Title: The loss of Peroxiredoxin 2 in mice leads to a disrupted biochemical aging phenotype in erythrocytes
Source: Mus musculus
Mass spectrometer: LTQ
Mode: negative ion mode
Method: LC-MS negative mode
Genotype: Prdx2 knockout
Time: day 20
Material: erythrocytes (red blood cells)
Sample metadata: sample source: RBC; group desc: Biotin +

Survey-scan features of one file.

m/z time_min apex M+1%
273.8 0.83 3.1e3 -
351.1 0.83 2.1e3 -
268.6 0.83 1.4e3 -
239.4 0.83 1.4e3 -
175.0 0.83 8.6e3 -
300.5 0.83 1.9e3 -
120.2 0.84 3.6e3 -
156.3 0.84 3.1e3 -
315.8 0.84 1.3e3 -
524.3 0.85 1.3e3 -
144.4 0.87 4.3e3 -
643.1 0.89 3.6e3 30
558.1 0.89 2.6e3 -
310.2 0.89 1.6e3 -
327.1 0.90 1.5e3 -
325.0 0.90 1.5e3 -
544.0 0.92 1.9e3 -
344.5 0.93 1.7e3 -
259.1 0.93 1.5e3 -
543.3 0.93 1.4e3 -
204.4 0.93 2.1e3 -
295.2 0.94 1.5e3 -
263.9 0.95 8.5e3 -
248.0 0.95 2.7e3 -
365.3 0.95 1.4e3 -
224.1 0.96 4.1e3 -
543.7 0.96 3.1e3 -
265.0 0.96 2.6e3 -
360.2 0.96 1.8e3 -
144.4 0.97 4.2e3 -
487.0 0.97 1.8e3 -
216.3 0.98 1.6e3 -
366.8 0.99 1.3e3 -
127.1 1.00 1.3e4 14
320.2 1.02 3.3e3 -
244.3 1.03 1.6e3 -
260.9 1.04 2.0e3 -
200.2 1.05 2.8e3 -
224.1 1.06 4.4e3 -
434.1 1.06 2.0e3 -
363.7 1.06 2.1e3 -
167.1 1.11 6.9e3 -
235.0 1.11 2.8e3 -
304.7 1.11 2.2e3 -
514.9 1.11 2.0e3 25
242.3 1.11 1.6e3 -
302.9 1.12 1.4e4 -
325.1 1.12 3.8e3 36
631.1 1.12 2.0e3 -
340.2 1.12 1.5e3 -
196.3 1.12 6.2e3 -
212.2 1.12 6.0e3 -
302.1 1.12 3.0e3 -
341.1 1.12 2.4e3 -
338.1 1.13 4.4e3 32
423.0 1.13 2.0e3 39
247.0 1.13 1.7e3 -
251.0 1.14 2.8e3 -
300.3 1.15 1.4e3 -
254.5 1.16 4.6e3 -
261.0 1.16 1.4e3 -
381.1 1.17 3.3e3 27
244.9 1.17 2.8e3 -
239.1 1.18 2.5e3 -
364.2 1.20 5.9e3 -
226.1 1.20 1.6e3 -
316.7 1.21 1.5e3 -
181.1 1.21 5.6e3 -
219.1 1.21 4.6e3 -
293.1 1.22 2.1e3 -
235.0 1.22 2.1e3 -
513.1 1.23 1.7e3 -
320.3 1.24 3.0e3 21
120.3 1.26 3.4e3 -
328.9 1.26 1.9e3 -
160.3 1.26 1.8e3 -
260.0 1.26 1.5e3 -
244.2 1.26 1.4e3 -
278.2 1.27 2.5e3 -
156.3 1.27 2.3e3 -
566.1 1.27 2.2e3 20
326.1 1.27 2.1e3 -
246.1 1.27 1.9e3 -
264.1 1.27 1.4e3 -
360.2 1.28 1.9e3 -
268.1 1.28 1.9e3 -
251.9 1.28 1.8e3 -
359.1 1.28 1.5e3 -
355.1 1.28 1.4e3 34
458.7 1.28 1.3e3 -
229.8 1.28 1.4e4 -
214.1 1.28 7.2e3 -
336.7 1.28 2.0e3 -
696.4 1.31 1.7e3 -
699.7 1.31 3.5e3 37
761.1 1.31 1.8e3 58
339.1 1.31 1.5e3 -
697.9 1.32 7.4e3 -
682.1 1.32 4.9e3 -
540.1 1.32 4.5e3 -
699.9 1.32 2.7e3 49
679.7 1.32 2.5e3 -
683.9 1.32 2.3e3 53
665.8 1.32 1.7e3 -
694.2 1.32 1.4e3 -
701.8 1.32 1.4e3 -
274.2 1.34 9.3e3 22
224.1 1.34 6.2e3 -
328.1 1.35 1.9e3 -
254.6 1.36 5.1e3 -
156.2 1.36 1.3e3 -
144.3 1.37 5.2e3 -
407.1 1.37 4.7e3 34
466.0 1.37 3.6e3 36
156.5 1.37 3.0e3 -
329.0 1.37 1.9e3 -
286.1 1.37 1.4e3 -
222.9 1.39 5.7e3 -
326.9 1.39 2.8e3 -
670.1 1.39 1.7e3 34
218.1 1.40 1.5e4 -
264.0 1.40 1.5e3 -
372.6 1.40 1.4e3 -
402.3 1.40 2.6e3 27
266.2 1.40 1.5e3 -
194.2 1.41 8.4e3 -
267.0 1.41 5.8e3 -
193.0 1.41 1.9e3 -
305.2 1.41 1.5e3 -
312.9 1.41 1.5e3 -
389.0 1.41 1.5e3 -
366.4 1.41 1.3e3 -
130.2 1.42 6.7e3 -
216.5 1.42 1.8e3 -
303.1 1.42 1.5e3 -
373.0 1.42 1.4e3 -
222.1 1.43 1.9e3 -
188.1 1.43 2.9e3 -
176.1 1.43 2.6e3 -
377.0 1.44 1.5e4 23
308.0 1.44 1.5e3 -
160.2 1.45 1.7e3 -
178.3 1.46 6.0e3 -
545.2 1.46 1.5e3 -
132.3 1.46 3.8e3 -
244.8 1.47 3.8e3 -
120.3 1.47 3.1e3 -
328.7 1.48 2.4e3 -
316.8 1.49 1.8e3 -
338.5 1.49 1.7e3 -
301.0 1.50 2.9e3 -
267.1 1.50 2.3e3 -
268.1 1.50 1.7e3 -
228.0 1.51 5.7e3 -
329.0 1.51 2.0e3 -
330.7 1.51 1.8e3 -
273.3 1.51 1.6e3 -
378.1 1.52 6.0e3 15
302.1 1.52 2.8e3 -
182.1 1.52 4.7e3 -
365.2 1.52 1.5e3 -
244.2 1.52 1.4e3 -
363.1 1.53 7.3e3 -
242.2 1.53 2.3e3 -
240.2 1.53 1.6e3 -
191.1 1.53 1.6e3 -
237.1 1.54 3.5e3 -
920.7 1.54 2.1e3 77
299.1 1.54 1.7e3 -
355.0 1.54 1.6e3 -
316.3 1.54 1.6e3 -
259.1 1.55 3.1e3 -
344.6 1.55 1.5e3 -
294.2 1.56 1.6e3 -
510.3 1.57 1.4e3 -
254.5 1.58 6.7e3 -
326.8 1.58 2.7e3 -
156.4 1.59 2.4e3 -
300.5 1.59 1.8e3 -
236.2 1.60 2.1e3 -
280.4 1.61 1.7e3 -
365.3 1.61 1.4e3 -
420.2 1.61 1.7e3 -
261.0 1.62 1.7e3 -
126.2 1.62 1.4e3 -
132.2 1.65 3.5e3 -
193.2 1.65 2.5e3 -
662.1 1.66 7.1e3 41
190.1 1.66 3.5e3 -
228.1 1.67 4.1e3 -
398.2 1.68 2.0e3 -
250.9 1.68 1.5e3 -
497.8 1.68 1.5e3 -
443.0 1.69 3.6e3 45
260.5 1.69 1.7e3 -
251.1 1.69 1.5e3 -
662.1 1.71 5.4e3 -
322.7 1.77 1.4e3 -
324.9 1.77 1.4e3 -
434.3 1.79 3.6e3 -
541.2 1.79 2.7e3 -
457.1 1.79 1.4e3 -
498.0 1.80 1.9e3 44
250.4 1.80 1.8e3 -
132.3 1.80 3.9e3 -
316.5 1.80 2.1e3 -
268.5 1.80 1.4e3 -
363.3 1.82 1.4e3 -
261.0 1.83 1.6e3 -
216.2 1.83 1.4e3 -
341.2 1.83 2.8e3 -
207.0 1.83 2.5e3 -
200.2 1.83 2.4e3 -
387.0 1.83 1.6e3 38
342.3 1.83 1.6e3 -
330.1 1.84 2.1e3 -
328.8 1.85 2.5e3 -
192.1 1.85 1.7e3 -
239.1 1.89 4.1e3 -
324.0 1.89 1.7e3 -
339.5 1.89 1.4e3 -
435.0 1.89 1.3e4 33
234.0 1.89 1.0e4 21
233.3 1.89 6.2e3 -
268.1 1.89 3.8e3 -
345.9 1.89 2.6e3 -
267.2 1.89 2.5e3 -
272.1 1.89 2.4e3 -
434.2 1.89 2.3e3 -
562.1 1.89 2.2e3 -
344.9 1.90 1.4e4 23
217.3 1.90 1.1e4 -
367.2 1.90 6.8e3 33
170.3 1.90 5.8e3 -
344.1 1.90 5.3e3 -
208.1 1.90 3.5e3 -
608.2 1.90 2.3e3 -
578.2 1.90 2.3e3 -
210.0 1.90 2.2e3 -
330.6 1.90 2.2e3 -
383.3 1.90 2.1e3 34
257.2 1.90 2.0e3 -
359.2 1.90 2.0e3 29
326.4 1.91 1.9e3 -
190.1 1.91 1.8e3 -
342.8 1.91 1.6e3 -
579.1 1.91 1.5e3 48
443.0 1.92 3.2e3 24
377.3 1.92 1.9e3 -
244.3 1.92 1.8e3 -
295.3 1.93 3.7e3 -
273.0 1.93 1.6e3 -
309.3 1.93 1.4e3 -
223.1 1.94 9.9e3 17
221.1 1.95 3.2e3 -
636.3 1.95 1.9e3 24
429.3 1.95 1.4e3 -
246.0 1.96 1.5e3 -
178.3 1.97 7.4e3 -
203.0 1.97 2.1e3 -
242.3 1.97 1.8e3 -
202.1 1.97 1.3e3 -
299.3 1.98 1.8e3 -
329.8 1.98 1.4e3 -
298.4 1.98 1.4e3 -
170.2 2.00 3.6e3 -
280.3 2.00 1.7e3 -
330.7 2.00 1.6e3 36
216.3 2.00 1.6e3 -
273.1 2.00 1.4e3 -
266.9 2.01 2.0e3 -
226.2 2.01 1.6e3 -
316.8 2.01 1.6e3 -
350.6 2.01 1.4e3 -
312.5 2.01 1.4e3 -
132.3 2.02 4.6e3 -
222.1 2.02 2.3e3 -
228.3 2.03 4.1e3 -
429.2 2.05 1.6e3 -
244.9 2.05 3.3e3 -
427.2 2.05 2.5e3 39
246.9 2.05 1.6e3 -
443.1 2.06 7.0e3 22
156.4 2.06 1.6e3 -
316.5 2.07 2.0e3 -
266.4 2.07 1.7e3 -
286.5 2.07 1.4e3 -
363.2 2.08 2.0e3 -
344.8 2.08 1.4e3 34
311.3 2.08 1.9e3 -
373.3 2.08 1.5e3 -
221.9 2.10 3.4e3 -
203.0 2.11 1.8e3 -
223.0 2.11 1.8e3 -
330.2 2.12 1.7e3 -
221.2 2.12 1.6e3 -
246.0 2.13 1.4e3 -
292.0 2.14 6.3e3 30
462.3 2.14 3.2e3 -
938.5 2.14 3.0e3 -
834.6 2.14 2.7e3 -
461.4 2.14 2.6e3 -
478.3 2.14 1.5e3 35
308.1 2.14 1.4e3 -
439.2 2.15 1.2e4 23
269.3 2.15 8.8e3 -
647.6 2.15 6.6e3 34
939.7 2.15 4.6e3 -
623.8 2.15 3.1e3 -
251.0 2.15 2.2e3 -
244.1 2.15 2.2e3 -
274.1 2.15 1.7e3 -
937.9 2.15 1.7e3 -
664.9 2.15 1.7e3 -
324.9 2.15 1.6e3 -
477.6 2.15 1.4e3 -
941.7 2.15 1.4e3 -
338.9 2.16 2.8e3 -
204.2 2.16 1.5e3 -
206.1 2.16 4.3e3 -
646.6 2.16 2.1e3 -
339.2 2.16 2.0e3 -
455.2 2.16 1.8e3 -
663.2 2.16 1.4e3 -
120.3 2.17 3.9e3 -
670.3 2.17 1.6e3 -
300.7 2.18 2.8e3 -
215.1 2.19 2.8e3 -
326.5 2.19 2.1e3 -
291.3 2.19 1.4e3 -
313.8 2.19 1.4e3 -
316.7 2.21 2.0e3 -
328.2 2.21 1.6e3 -
320.6 2.22 1.4e3 -
178.3 2.23 4.0e3 -
192.1 2.23 3.3e3 -
784.3 2.23 2.6e3 -
191.1 2.25 3.6e3 -
156.5 2.26 2.8e3 -
328.3 2.29 1.9e3 -
316.5 2.29 1.6e3 -
391.2 2.32 3.4e3 -
344.3 2.32 1.4e3 -
194.0 2.32 1.9e3 -
373.5 2.33 1.4e3 -
330.5 2.35 1.4e3 -
383.3 2.36 2.2e3 -
440.4 2.36 1.4e3 37
418.1 2.37 1.4e3 -
266.4 2.38 1.7e3 -
313.7 2.38 1.6e3 -
312.5 2.38 1.5e3 -
242.3 2.39 1.8e3 -
120.3 2.41 3.2e3 -
476.1 2.41 1.3e3 -
338.6 2.42 1.8e3 -
356.7 2.42 1.6e3 -
238.1 2.44 5.2e3 -
206.2 2.44 2.6e3 -
280.6 2.45 2.1e3 -
372.7 2.45 2.0e3 -
286.6 2.45 1.7e3 -
250.2 2.45 2.0e3 -
390.8 2.47 1.5e3 39
316.8 2.48 2.3e3 -
126.2 2.49 1.2e4 -
254.4 2.49 9.5e3 -
272.1 2.49 3.4e3 -
320.6 2.49 1.7e3 -
315.1 2.49 1.5e3 -
237.1 2.49 3.0e3 -
267.1 2.49 2.3e3 -
270.3 2.49 2.0e3 -
312.2 2.49 1.7e3 -
325.2 2.49 1.4e3 -
263.0 2.49 1.3e3 -
356.2 2.49 1.3e3 -
372.6 2.50 2.4e3 -
216.2 2.50 1.4e3 -
242.4 2.52 1.8e3 -
440.0 2.52 1.5e3 -
202.3 2.52 1.4e3 -
144.3 2.52 3.5e3 -
427.2 2.52 2.9e3 -
272.5 2.52 1.6e3 -
298.4 2.53 1.5e3 -
148.1 2.54 8.8e3 -
326.9 2.54 2.7e3 -
299.3 2.54 2.0e3 -
312.5 2.55 2.1e3 -
324.3 2.55 1.3e3 -
328.8 2.56 3.0e3 -
330.7 2.57 1.9e3 -
326.3 2.57 1.4e3 -
500.6 2.57 1.3e3 -
316.5 2.58 1.6e3 -
357.0 2.59 2.9e3 -
280.4 2.59 2.5e3 -
344.3 2.59 1.7e3 -
156.3 2.60 2.1e3 -
